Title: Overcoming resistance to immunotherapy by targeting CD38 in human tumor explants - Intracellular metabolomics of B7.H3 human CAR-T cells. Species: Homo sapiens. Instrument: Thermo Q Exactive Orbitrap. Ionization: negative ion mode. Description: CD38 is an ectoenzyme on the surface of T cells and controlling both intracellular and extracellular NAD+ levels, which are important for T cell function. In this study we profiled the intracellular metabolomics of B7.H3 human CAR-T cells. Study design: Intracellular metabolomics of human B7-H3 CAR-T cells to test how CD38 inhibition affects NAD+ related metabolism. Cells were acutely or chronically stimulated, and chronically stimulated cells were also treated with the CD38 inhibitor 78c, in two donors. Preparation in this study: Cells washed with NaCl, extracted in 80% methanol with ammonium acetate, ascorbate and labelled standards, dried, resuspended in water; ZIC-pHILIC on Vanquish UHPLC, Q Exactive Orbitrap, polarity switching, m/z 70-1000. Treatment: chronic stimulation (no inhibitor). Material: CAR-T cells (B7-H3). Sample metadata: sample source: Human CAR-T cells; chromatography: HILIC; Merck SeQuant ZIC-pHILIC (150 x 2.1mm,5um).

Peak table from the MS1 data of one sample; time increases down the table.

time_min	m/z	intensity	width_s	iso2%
11.91	235.026	2.3e5	11	-
11.91	231.014	2.1e5	15	-
11.93	157.014	7.3e5	9	-
11.93	113.024	4.6e5	15	-
11.93	204.015	4.0e5	14	-
11.93	85.029	3.8e5	14	-
11.93	262.953	3.5e5	7	-
11.95	345.057	1.9e6	12	5
11.95	301.067	4.9e5	12	-
11.95	174.004	2.6e5	11	-
11.95	279.035	1.8e5	27	-
11.97	110.970	1.6e6	5	-
11.97	89.991	1.3e6	5	-
11.97	303.999	5.2e5	8	-
11.97	229.082	4.6e5	12	-
11.97	321.007	3.9e5	9	-
11.97	611.146	3.8e5	11	-
11.97	247.007	2.3e5	8	-
11.99	305.062	1.9e6	9	-
11.99	308.072	8.2e5	11	-
11.99	614.150	4.2e5	11	30
11.99	288.932	2.4e5	19	-
12.01	304.995	1.7e6	8	-
12.01	306.015	1.0e6	8	-
12.01	126.019	2.6e5	15	-
12.01	410.934	2.3e5	13	-
12.01	186.965	2.0e5	12	-
12.01	89.010	1.9e5	12	-
12.03	138.987	1.2e6	18	-
12.03	88.985	8.1e5	9	-
12.03	131.998	7.1e5	11	-
12.03	233.010	5.2e5	11	-
12.03	114.984	5.2e5	13	-
12.03	263.021	4.3e5	11	-
12.03	170.009	4.1e5	13	-
12.03	212.976	3.8e5	18	-
12.03	402.925	3.6e5	9	-
12.03	137.991	3.0e5	18	-
12.03	216.939	2.7e5	13	-
12.03	235.972	2.2e5	9	-
12.03	454.871	2.1e5	9	-
12.03	238.950	2.1e5	11	-
12.03	312.929	2.0e5	8	-
12.05	204.979	1.9e6	8	-
12.05	299.915	1.5e6	7	-
12.05	192.961	1.3e6	14	-
12.05	300.913	1.1e6	7	-
12.05	482.961	1.1e6	13	-
12.05	281.960	1.1e6	8	-
12.05	264.946	1.1e6	8	-
12.05	95.980	1.0e6	31	-
12.05	221.938	9.2e5	9	-
12.05	226.932	8.6e5	7	-
12.05	202.941	6.9e5	11	-
12.05	128.968	6.8e5	9	-
12.05	203.983	5.2e5	7	-
12.05	236.968	3.9e5	9	-
12.05	120.977	3.1e5	16	-
12.05	261.005	2.8e5	9	-
12.05	639.135	2.8e5	12	-
12.05	200.952	2.5e5	15	-
12.05	308.953	2.4e5	7	-
12.05	263.950	2.3e5	11	-
12.05	277.000	2.1e5	12	-
12.05	186.969	2.0e5	9	-
12.05	333.026	1.9e5	11	-
12.05	424.906	1.9e5	11	-
12.05	144.945	1.9e5	12	-
12.07	271.938	1.2e6	18	-
12.07	314.945	1.0e6	18	-
12.07	289.000	3.8e5	11	-
12.07	191.965	3.7e5	13	-
12.07	322.949	3.5e5	11	-
12.07	149.954	2.9e5	8	-
12.07	400.927	2.6e5	12	-
12.07	306.925	2.5e5	11	-
12.07	283.956	2.1e5	8	-
12.07	158.009	1.8e5	16	-
12.08	211.971	9.5e5	18	-
12.08	424.919	8.0e5	12	-
12.08	272.935	7.4e5	18	-
12.08	536.897	3.6e5	12	-
12.08	504.928	2.3e5	20	-
12.08	332.956	1.9e5	12	-
12.10	312.942	1.3e6	13	-
12.10	392.923	8.2e5	20	14
12.10	96.977	7.0e5	40	-
12.10	212.969	6.1e5	18	-
12.10	313.949	5.1e5	18	-
12.10	648.876	3.5e5	13	-
12.10	664.849	2.2e5	11	-
12.10	88.983	1.8e5	11	-
12.12	76.970	1.5e6	237	-
12.12	347.920	7.7e5	19	-
12.12	391.032	7.1e5	13	-
12.12	88.991	5.5e5	6	-
12.12	244.972	3.3e5	12	-
12.12	211.976	2.8e5	20	-
12.12	384.937	2.2e5	20	-
12.12	96.985	2.0e5	146	-
12.14	365.930	1.9e6	19	-
12.14	444.904	9.0e5	19	29
12.14	470.900	5.0e5	20	-
12.14	442.017	2.4e5	14	-
12.14	443.907	2.3e5	18	-
12.14	390.036	2.1e5	14	-
12.16	197.957	5.7e5	24	-
12.16	426.893	4.6e5	19	13
12.16	391.927	4.3e5	20	-
12.16	150.962	2.9e5	7	-
12.18	262.953	3.1e5	14	-
12.18	105.019	3.1e5	60	-
12.18	469.904	2.8e5	20	-
12.18	199.953	2.5e5	21	-
12.18	320.914	1.9e5	8	-
12.20	208.937	5.7e5	8	-
12.22	351.037	8.4e5	12	-
12.22	350.041	2.3e5	9	-
12.24	204.999	1.4e6	11	-
12.24	293.051	9.3e5	15	-
12.24	217.035	8.8e5	18	-
12.24	336.858	3.3e5	7	-
12.24	443.025	2.7e5	7	-
12.26	133.014	1.8e6	17	-
12.26	118.942	1.3e6	11	-
12.26	174.937	1.1e6	7	-
12.26	272.041	1.1e6	12	-
12.26	98.956	8.1e5	7	-
12.26	218.944	5.0e5	8	-
12.26	302.966	4.9e5	6	-
12.26	391.018	4.3e5	7	-
12.26	275.040	4.3e5	15	-
12.26	304.982	4.1e5	7	-
12.26	196.923	3.6e5	5	-
12.26	253.914	3.0e5	6	-
12.26	158.934	2.8e5	12	-
12.26	288.986	2.8e5	6	-
12.26	260.873	2.7e5	9	-
12.26	254.911	2.7e5	7	-
12.26	429.009	2.1e5	6	-
12.26	200.986	1.9e5	9	-
12.28	96.970	2.0e6	52	-
12.28	270.925	7.1e5	9	-
12.28	348.902	6.9e5	7	-
12.28	138.970	6.1e5	9	-
12.28	330.892	5.0e5	7	13
12.28	238.891	2.6e5	8	-
12.30	140.983	6.0e5	13	-
12.30	409.043	3.3e5	11	-
12.30	231.014	3.2e5	27	-
12.32	293.997	1.4e6	13	-
12.32	450.948	9.2e5	9	13
12.32	99.009	5.7e5	13	-
12.32	85.029	3.3e5	14	-
12.34	390.981	8.4e5	46	-
12.34	338.989	3.6e5	17	-
12.34	449.951	2.7e5	9	-
12.36	481.977	3.8e5	14	-
12.40	233.030	6.2e5	26	-
12.40	115.003	3.1e5	34	-
12.46	207.014	1.1e6	21	-
12.46	170.993	1.0e6	13	-
12.46	388.965	8.2e5	12	-
12.46	131.082	3.7e5	14	-
12.46	215.019	2.8e5	24	-
12.46	387.969	2.0e5	13	-
12.48	127.003	7.4e5	18	-
12.48	309.992	3.1e5	12	-
12.50	163.025	1.1e6	18	-
12.50	310.988	1.1e6	12	5
12.50	177.004	8.8e5	21	-
12.50	280.977	4.3e5	20	-
12.50	358.955	4.1e5	22	-
12.50	361.052	3.8e5	12	19
12.50	289.067	2.4e5	11	-
12.50	389.985	2.1e5	46	-
12.50	343.030	1.9e5	18	-
12.52	387.057	1.0e6	13	-
12.52	216.981	1.0e6	15	12
12.52	277.056	7.3e5	14	-
12.52	365.036	6.2e5	13	-
12.52	337.041	5.3e5	13	-
12.52	94.993	1.9e5	40	-
12.52	429.067	1.8e5	18	-
12.54	181.014	3.0e5	14	-
12.54	360.068	2.6e5	12	-
12.54	199.024	2.1e5	19	-
12.54	229.035	1.9e5	23	-
12.56	381.048	1.7e6	13	-
12.56	335.062	4.3e5	49	-
12.56	380.052	4.3e5	13	-
12.56	169.014	2.6e5	44	-
12.56	391.051	2.3e5	26	-
12.56	201.040	2.1e5	36	-
12.58	453.088	3.3e5	34	-
12.62	317.062	1.7e6	13	-
12.62	261.025	1.6e6	13	-
12.62	362.041	2.1e5	18	-
12.62	245.030	1.9e5	26	-
12.64	363.037	8.4e5	17	-
12.64	96.977	5.9e5	51	-
12.64	145.014	4.9e5	26	-
12.64	382.063	3.8e5	12	-
12.64	142.998	3.4e5	36	-
12.64	206.030	2.1e5	15	-
12.66	161.009	3.3e5	46	-
12.66	135.945	2.2e5	36	-
12.68	307.030	2.1e5	31	-
12.70	286.911	3.6e5	31	-
12.70	493.064	2.2e5	13	-
12.70	124.988	2.1e5	21	-
12.70	170.997	2.0e5	33	-
12.72	175.024	1.7e6	13	-
12.72	208.934	1.1e6	31	-
12.74	210.931	4.1e5	30	-
12.74	358.041	3.3e5	13	-
12.74	291.035	3.3e5	31	-
12.74	170.833	3.2e5	30	-
12.74	349.041	2.9e5	21	-
12.74	247.009	2.2e5	14	-
12.74	263.040	2.2e5	27	-
12.74	334.050	1.9e5	21	-
12.76	303.035	2.3e5	30	-
12.78	310.902	2.8e5	36	-
12.80	194.905	1.7e6	33	-
12.80	272.883	7.4e5	33	-
12.80	195.905	2.8e5	33	-
12.80	94.993	1.9e5	19	-
12.80	273.882	1.8e5	36	-
12.82	333.046	1.3e6	23	-
12.82	331.030	5.9e5	23	-
12.82	318.023	2.0e5	12	-
12.84	354.960	2.3e5	11	-
12.84	276.982	2.3e5	11	-
12.84	115.999	2.2e5	58	-
12.84	301.020	2.1e5	15	-
12.84	168.836	1.9e5	23	-
12.89	259.045	8.3e5	14	-
12.89	281.052	5.4e5	11	-
12.89	154.965	3.7e5	12	-
12.89	273.025	2.6e5	24	-
12.89	289.020	2.2e5	21	-
12.91	201.004	1.9e5	12	-
12.93	307.064	4.1e5	13	-
13.01	238.967	3.1e5	24	-
13.03	521.983	3.5e5	18	-
13.09	96.970	1.7e6	52	-
13.09	359.025	3.2e5	20	-
13.13	357.010	2.7e5	20	-
13.13	138.965	2.4e5	21	-
13.17	381.031	4.4e5	14	-
13.35	361.041	4.7e5	15	-
13.35	240.053	4.3e5	12	-
13.37	149.027	2.0e5	11	-
13.43	159.030	8.6e5	12	-
13.43	145.098	8.5e5	19	-
13.43	321.046	3.2e5	15	-
13.43	315.035	2.1e5	17	-
13.45	231.014	1.1e6	13	-
13.47	142.998	1.2e6	7	-
13.47	153.112	1.1e6	21	-
13.47	204.999	6.5e5	17	-
13.49	99.009	3.4e5	33	-
13.49	327.077	2.5e5	20	-
13.51	161.009	7.0e5	32	-
13.51	210.972	2.2e5	60	-
13.59	124.988	8.9e5	13	-
13.65	303.035	2.0e5	18	-
13.67	313.004	4.8e5	115	-
13.67	277.020	4.3e5	14	-
13.67	103.003	2.4e5	24	-
13.69	217.035	5.8e5	13	-
13.71	233.030	5.0e5	14	-
13.76	320.062	9.2e5	12	-
13.76	292.977	5.4e5	13	-
13.76	370.955	4.6e5	15	-
13.76	288.949	4.6e5	85	-
13.78	145.014	7.3e5	16	-
13.78	96.977	5.8e5	97	-
13.78	302.051	3.7e5	12	-
13.80	115.003	6.0e5	14	-
13.86	173.009	6.0e5	52	-
13.88	301.050	2.5e5	26	-
13.90	235.078	4.6e5	23	-
13.90	156.078	2.6e5	21	-
13.92	195.086	1.2e6	22	-
13.92	178.059	4.7e5	22	-
13.92	379.206	3.6e5	15	-
13.92	174.101	1.9e5	21	-
13.94	369.198	6.9e5	16	-
13.98	174.954	5.1e5	229	-
13.98	205.094	3.8e5	22	-
13.98	313.930	2.0e5	19	-
14.00	208.934	2.0e6	210	-
14.00	96.970	1.6e6	66	-
14.00	95.980	8.9e5	110	-
14.00	173.957	8.0e5	224	-
14.00	138.093	5.5e5	21	-
14.00	182.109	2.1e5	19	-
14.02	155.947	2.5e5	102	-
14.04	467.141	2.1e5	185	-
14.10	333.046	5.0e5	65	-
14.16	231.014	1.1e6	12	-
14.16	198.988	4.1e5	14	-
14.17	289.020	4.0e5	16	-
14.23	195.905	9.9e5	28	-
14.23	116.928	7.6e5	34	-
14.23	273.882	5.7e5	22	-
14.23	196.903	2.7e5	29	-
14.23	274.880	2.5e5	26	-
14.27	192.911	3.1e5	26	-
14.31	350.860	5.7e5	24	-
14.37	259.009	5.0e5	14	-
14.39	187.024	2.0e5	14	-
14.45	390.981	3.5e5	151	-
14.45	273.025	2.7e5	18	-
14.53	347.025	1.7e6	15	4
14.53	276.931	4.8e5	277	-
14.53	379.052	2.4e5	38	-
14.55	310.902	5.8e5	194	-
14.55	292.891	5.7e5	188	-
14.57	94.993	3.0e5	72	-
14.57	172.830	2.0e5	134	-
14.59	387.020	2.8e5	18	-
14.59	358.880	2.7e5	155	-
14.69	196.976	3.2e5	14	-
14.69	168.836	2.4e5	136	-
14.71	170.833	3.8e5	135	-
14.73	298.913	4.8e5	273	-
14.77	94.993	3.1e5	10	-
14.79	350.860	1.6e6	30	15
14.79	196.903	7.1e5	26	-
14.81	116.928	1.9e6	26	-
14.81	273.882	1.6e6	26	6
14.81	192.911	8.4e5	29	-
14.81	274.880	6.4e5	30	-
14.81	428.837	3.4e5	35	-
14.81	117.928	2.4e5	21	-
14.85	270.888	3.6e5	29	-
14.85	280.902	2.3e5	162	-
14.87	258.920	9.9e5	277	-
14.87	380.905	1.8e5	244	-
14.89	96.977	5.5e5	62	-
14.89	257.924	2.7e5	258	-
14.89	259.920	1.9e5	253	-
14.93	149.009	5.9e5	13	-
14.93	299.004	3.2e5	18	-
15.01	337.898	1.9e5	182	-
15.09	112.937	8.2e5	11	-
15.13	96.970	1.3e6	24	-
15.21	299.062	2.3e5	20	-
15.21	331.030	2.2e5	14	-
15.21	257.030	1.9e5	14	-
15.25	95.980	7.2e5	23	-
15.45	238.891	1.5e6	19	-
15.45	336.898	8.4e5	151	-
15.45	135.945	7.7e5	76	-
15.45	260.873	3.9e5	19	-
15.45	94.993	3.9e5	6	-
15.45	335.902	2.0e5	150	-
15.47	484.879	4.5e5	142	20
15.47	414.876	2.9e5	43	18
15.47	396.865	2.7e5	71	-
15.49	96.970	1.2e6	7	-
15.56	474.842	2.9e5	66	-
15.58	96.970	1.3e6	13	-
15.58	135.945	7.0e5	12	-
15.62	94.993	3.8e5	13	-
15.66	407.902	2.2e5	142	-
15.70	328.925	5.9e5	166	-
15.70	320.895	3.6e5	178	-
15.72	406.902	1.1e6	147	-
15.72	95.980	7.9e5	14	-
15.80	137.940	2.8e5	149	-
15.84	96.970	1.1e6	6	-
15.88	94.993	3.9e5	11	-
15.90	135.945	6.8e5	56	-
15.94	96.970	1.2e6	13	-
16.02	314.886	2.5e5	176	-
16.06	95.980	7.1e5	10	-
16.06	94.993	4.2e5	11	-
16.12	96.970	1.2e6	20	-
16.16	96.977	4.9e5	20	-
16.18	100.985	8.4e5	183	-
16.18	95.980	7.1e5	7	-
16.32	95.980	6.6e5	8	-
16.38	166.054	5.4e5	102	-
16.44	220.936	3.0e5	282	-
16.46	250.947	3.8e5	171	-
16.46	154.960	2.3e5	183	-
16.48	96.970	1.3e6	10	-
16.48	286.911	1.2e6	83	-
16.48	210.931	8.3e5	207	-
16.48	237.124	8.1e5	245	-
16.48	95.980	7.3e5	13	-
16.48	170.997	4.0e5	204	-
16.48	411.089	2.9e5	116	-
16.48	209.934	2.2e5	194	-
16.48	164.984	2.2e5	350	-
16.48	239.140	2.2e5	224	-
